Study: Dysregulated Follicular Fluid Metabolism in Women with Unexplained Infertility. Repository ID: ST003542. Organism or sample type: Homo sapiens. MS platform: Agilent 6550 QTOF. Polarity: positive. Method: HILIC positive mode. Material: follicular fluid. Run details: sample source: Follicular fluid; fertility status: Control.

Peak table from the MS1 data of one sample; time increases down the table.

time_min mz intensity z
6.36 437.2013 1.2e4 -
6.36 606.3260 1.2e4 -
6.36 563.2821 1.2e4 -
6.36 388.1449 1.2e4 -
6.36 533.3037 1.1e4 -
6.36 156.1478 1.1e4 -
6.36 381.2133 1.1e4 -
6.36 521.3047 1.1e4 -
6.36 116.1056 1.1e4 -
6.36 549.3012 1.1e4 -
6.36 327.2479 1.0e4 -
6.36 370.2520 1.0e4 -
6.36 590.3278 1.0e4 -
6.36 111.0904 1.0e4 -
6.36 419.2276 1.0e4 1
6.36 234.0751 1.0e4 -
6.36 506.2682 9.9e3 -
6.36 380.2546 9.9e3 -
6.36 549.2664 9.7e3 -
6.40 322.1768 8.5e4 1
6.40 116.0694 6.5e4 -
6.40 425.2051 5.0e4 1
6.40 338.1708 4.0e4 -
6.40 363.2030 3.8e4 -
6.40 539.2842 3.2e4 1
6.40 523.2875 3.1e4 1
6.40 480.2447 3.0e4 1
6.40 422.2392 2.7e4 -
6.40 436.2541 2.4e4 -
6.40 434.2396 2.3e4 -
6.40 565.2985 2.1e4 -
6.40 509.3050 2.0e4 1
6.40 507.2904 1.9e4 -
6.40 409.2411 1.9e4 -
6.40 493.2757 1.9e4 -
6.40 608.3392 1.8e4 1
6.40 286.1295 1.7e4 -
6.40 594.3246 1.7e4 1
6.40 510.2564 1.5e4 -
6.40 236.1468 1.4e4 -
6.40 255.1360 1.4e4 -
6.40 551.2814 1.4e4 -
6.40 351.2018 1.3e4 -
6.40 410.2408 1.3e4 -
6.40 596.3379 1.3e4 1
6.40 580.3416 1.2e4 -
6.40 450.2673 1.2e4 -
6.40 578.3276 1.2e4 -
6.40 624.3349 1.1e4 -
6.40 477.2804 1.0e4 -
6.45 308.1615 7.7e4 -
6.45 383.2295 4.0e4 1
6.45 454.2653 3.7e4 1
6.45 496.2410 1.8e4 -
6.45 610.3186 1.7e4 -
6.45 582.3249 1.4e4 1
6.45 566.3252 1.2e4 -
6.51 525.3016 2.2e4 1
6.57 143.0799 9.7e4 1
6.57 293.2411 3.2e4 -
6.57 324.1921 2.9e4 1
6.57 406.1525 1.4e4 1
6.63 136.0741 1.1e5 -
6.63 182.0795 9.8e4 -
6.63 369.2136 7.0e4 1
6.63 165.0529 5.7e4 -
6.63 440.2499 5.4e4 1
6.63 511.2871 2.5e4 1
6.63 298.1773 2.3e4 1
6.63 495.2880 1.6e4 1
6.63 160.1313 1.1e4 -
6.70 162.1114 1.4e6 1
6.70 194.1160 1.2e4 -
6.70 129.1008 9.9e3 -
6.76 249.0745 7.1e4 1
6.76 455.1152 7.1e4 1
6.76 573.3193 1.8e4 1
6.76 663.4474 1.7e4 1
6.76 262.0694 1.7e4 -
6.76 601.3503 1.5e4 1
6.76 454.1181 1.4e4 -
6.76 432.1492 1.2e4 -
6.76 146.1162 1.0e4 -
6.76 361.0923 9.7e3 1
6.82 276.1420 4.0e4 1
6.82 294.1521 2.5e4 -
6.82 150.1110 1.0e4 -
6.89 132.0758 4.2e5 -
6.89 274.2714 1.5e4 -
6.94 609.2756 3.5e4 1
6.94 204.0670 2.6e4 1
6.94 146.0907 2.3e4 -
6.94 365.1026 1.3e4 -
7.01 129.0644 8.1e4 -
7.01 275.1029 3.3e4 1
7.01 158.1161 2.0e4 -
7.01 266.1038 1.1e4 -
7.08 235.0592 3.5e5 1
7.08 175.1177 3.2e5 1
7.08 159.0454 2.8e4 1
